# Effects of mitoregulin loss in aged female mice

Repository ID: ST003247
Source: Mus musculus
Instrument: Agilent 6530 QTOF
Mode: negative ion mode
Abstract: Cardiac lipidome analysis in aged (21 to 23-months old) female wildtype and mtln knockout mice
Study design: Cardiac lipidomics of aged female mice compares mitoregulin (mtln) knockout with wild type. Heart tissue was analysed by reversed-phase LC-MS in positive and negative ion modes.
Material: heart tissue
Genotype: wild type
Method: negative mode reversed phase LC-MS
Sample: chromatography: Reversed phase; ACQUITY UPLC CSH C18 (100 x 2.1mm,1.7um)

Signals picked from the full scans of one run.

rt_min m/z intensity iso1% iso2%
0.73 197.8 4.4e3 - -
0.73 195.8 3.9e3 - -
0.73 199.8 1.9e3 - -
0.73 160.8 1.2e3 - -
0.73 162.8 9.8e2 - -
0.74 371.0 6.4e2 - -
0.75 279.0 1.6e3 - -
0.75 368.1 7.5e2 - -
0.76 302.1 2.1e3 - -
0.76 357.1 2.0e3 - -
0.76 228.1 1.2e3 - -
0.76 215.0 9.3e2 - -
0.76 304.1 8.9e2 - -
0.76 293.0 6.6e2 - -
0.77 124.0 2.4e4 3 5
0.77 113.0 1.9e4 2 -
0.77 380.1 2.6e3 - -
0.77 267.1 6.8e2 - -
0.79 211.0 2.0e3 - -
0.79 243.1 1.0e3 - -
0.79 277.1 7.3e2 - -
0.80 130.1 6.8e3 - -
0.80 356.1 3.2e3 18 -
0.80 134.0 2.3e3 - -
0.80 198.0 1.7e3 - -
0.80 179.1 1.4e3 19 -
0.80 266.1 9.9e2 - -
0.80 218.1 9.5e2 - -
0.80 192.0 9.1e2 - -
0.80 205.0 6.3e2 - -
0.81 312.1 4.9e3 15 -
0.81 145.1 3.8e3 12 -
0.81 169.0 2.0e3 - -
0.81 129.0 1.6e3 - -
0.81 213.0 1.2e3 - -
0.81 214.0 1.1e3 - -
0.81 188.1 7.7e2 - -
0.81 342.1 7.1e2 - -
0.82 189.1 3.2e3 9 16
0.82 269.1 8.4e2 - -
0.83 346.2 1.8e3 26 -
0.83 187.0 1.2e3 - -
0.83 115.0 6.2e2 - -
0.83 956.6 6.0e2 57 -
0.83 157.0 5.6e2 - -
0.84 1095.7 5.6e2 - -
0.86 343.1 1.3e3 - -
0.86 131.1 6.7e2 - -
0.88 163.0 1.6e3 - -
0.89 325.1 1.1e3 31 -
0.96 179.1 7.8e2 - -
1.02 203.1 4.8e3 14 -
1.12 297.1 2.3e3 21 -
1.13 270.2 1.2e3 21 -
1.13 379.1 6.7e2 - -
1.15 242.2 1.3e4 15 -
1.15 339.1 1.6e3 - -
1.15 513.2 9.4e2 - -
1.15 469.4 6.6e2 - -
1.16 835.4 1.4e3 53 -
1.16 302.1 7.7e2 - -
1.18 309.2 1.6e3 29 -
1.19 269.1 8.6e2 - -
1.20 365.1 1.4e3 26 -
1.21 449.2 8.5e3 28 -
1.22 459.2 4.4e4 23 5
1.22 293.2 3.7e3 22 -
1.24 451.2 3.2e3 26 -
1.24 465.2 6.4e2 - -
1.25 265.1 2.9e3 14 -
1.26 431.2 7.4e2 - -
1.26 377.3 6.5e2 - -
1.27 475.2 1.8e3 - -
1.28 297.2 2.1e3 - -
1.37 280.2 6.9e2 - -
1.39 349.2 6.3e2 - -
1.40 467.3 7.0e2 - -
1.47 311.2 3.4e3 21 7
1.47 293.1 2.8e3 23 -
1.47 363.2 6.3e2 - -
1.48 315.3 6.0e2 - -
1.50 325.2 1.1e3 - -
1.51 549.3 1.3e3 - -
1.59 126.9 1.1e4 - -
1.65 498.4 1.5e3 - -
1.65 471.3 8.5e2 36 -
1.66 501.1 5.8e2 - -
1.67 481.4 2.3e3 36 -
1.70 563.3 1.1e4 28 5
1.79 612.3 2.8e3 35 -
1.79 271.2 8.2e2 - -
1.83 524.3 2.0e3 36 -
1.89 588.3 1.5e3 - -
1.97 564.3 5.7e3 27 7
2.02 552.3 8.2e2 38 -
2.11 339.2 5.9e2 - -
2.15 316.7 1.0e3 - -
2.31 648.3 5.8e2 - -
2.33 621.3 9.0e2 - -
2.35 585.3 9.1e3 32 8
2.38 540.3 4.6e4 22 4
2.43 347.2 1.6e4 23 9
2.46 301.2 1.7e3 28 -
2.46 452.3 1.4e3 24 -
2.56 299.3 7.7e2 - -
2.57 485.3 1.4e4 28 6
2.57 573.4 8.6e3 28 5
2.62 566.3 3.4e3 34 -
2.73 281.2 5.9e2 - -
2.82 473.3 7.7e3 29 5
2.87 390.3 5.8e2 - -
2.88 554.3 8.2e2 - -
3.10 461.3 9.4e2 - -
3.14 126.9 4.6e3 - -
3.36 301.2 1.8e3 26 -
3.42 489.3 2.1e3 29 -
3.49 568.4 6.6e4 22 4
3.50 1091.7 9.2e2 53 -
3.58 480.3 4.0e3 26 -
3.64 449.3 5.6e2 - -
3.65 227.2 4.0e3 17 -
3.65 564.3 6.1e2 - -
3.68 698.3 1.8e3 37 -
3.68 671.3 1.6e3 37 -
3.68 863.5 1.0e3 58 -
3.69 681.3 1.0e4 38 8
3.69 673.3 5.7e2 - -
3.70 763.2 8.1e2 42 -
3.73 341.3 2.3e3 26 -
3.76 963.5 5.6e2 - -
3.77 655.4 1.1e3 45 -
3.78 327.2 2.4e4 21 3
3.79 475.3 7.5e3 25 5
3.79 667.3 7.3e2 - -
3.81 283.2 6.7e2 - -
3.84 375.2 6.5e3 31 15
3.87 467.3 5.7e2 - -
3.88 465.3 1.8e3 28 -
3.89 375.3 3.4e3 17 -
3.90 667.5 1.4e3 46 -
3.90 365.2 7.3e2 - -
3.91 464.3 1.8e3 - -
3.92 303.2 1.1e4 20 -
3.95 582.4 8.9e2 30 -
3.97 711.4 6.5e2 - -
4.03 279.2 8.2e3 18 -
4.03 329.2 3.4e3 23 -
4.10 709.3 1.5e3 43 -
4.11 359.2 1.6e3 30 -
4.16 242.2 9.2e2 - -
4.16 459.2 5.8e2 - -
4.17 643.3 1.7e3 33 -
4.18 419.2 1.4e4 29 7
4.20 1091.5 5.6e2 - -
4.24 669.3 1.5e3 30 -
4.36 449.2 1.4e3 45 24
4.36 481.2 6.8e2 - -
4.37 419.2 6.7e3 27 8
4.37 739.4 2.1e3 43 -
4.39 384.3 1.1e3 23 -
4.39 477.3 1.1e3 32 -
4.40 465.3 1.9e4 25 9
4.40 657.5 7.9e2 - -
4.41 377.3 4.6e3 28 11
4.41 113.0 1.6e3 - -
4.41 447.3 1.3e3 29 -
4.41 301.2 9.6e2 - -
4.41 505.3 7.1e2 - -
4.41 459.2 6.9e2 - -
4.42 255.2 3.8e4 14 2
4.42 511.5 1.2e3 40 -
4.42 540.3 1.2e3 34 -
4.42 339.2 9.7e2 - -
4.42 124.0 9.7e2 - -
4.42 587.5 5.7e2 - -
4.43 311.2 1.8e3 16 -
4.43 325.2 1.5e3 - -
4.43 297.2 6.6e2 - -
4.45 613.5 2.3e3 41 -
4.45 331.3 1.9e3 22 -
4.45 473.3 5.9e2 - -
4.46 126.9 1.8e4 - -
4.49 739.4 1.7e3 45 -
4.50 313.1 7.1e2 - -
4.52 281.2 8.9e3 18 -
4.52 1075.5 1.4e3 60 25
4.52 395.3 1.2e3 - -
4.52 487.3 1.1e3 43 -
4.53 479.3 1.3e3 39 -
4.53 639.6 1.0e3 50 -
4.54 524.3 7.7e2 - -
4.54 722.6 5.6e2 - -
4.55 723.6 2.9e3 41 13
4.55 393.3 2.1e3 26 -
4.56 403.3 5.8e3 21 -
4.64 501.2 1.2e3 52 -
4.65 519.2 9.0e2 44 -
4.69 697.4 3.6e3 48 19
4.69 743.4 1.1e3 53 22
4.69 205.1 7.8e2 - -
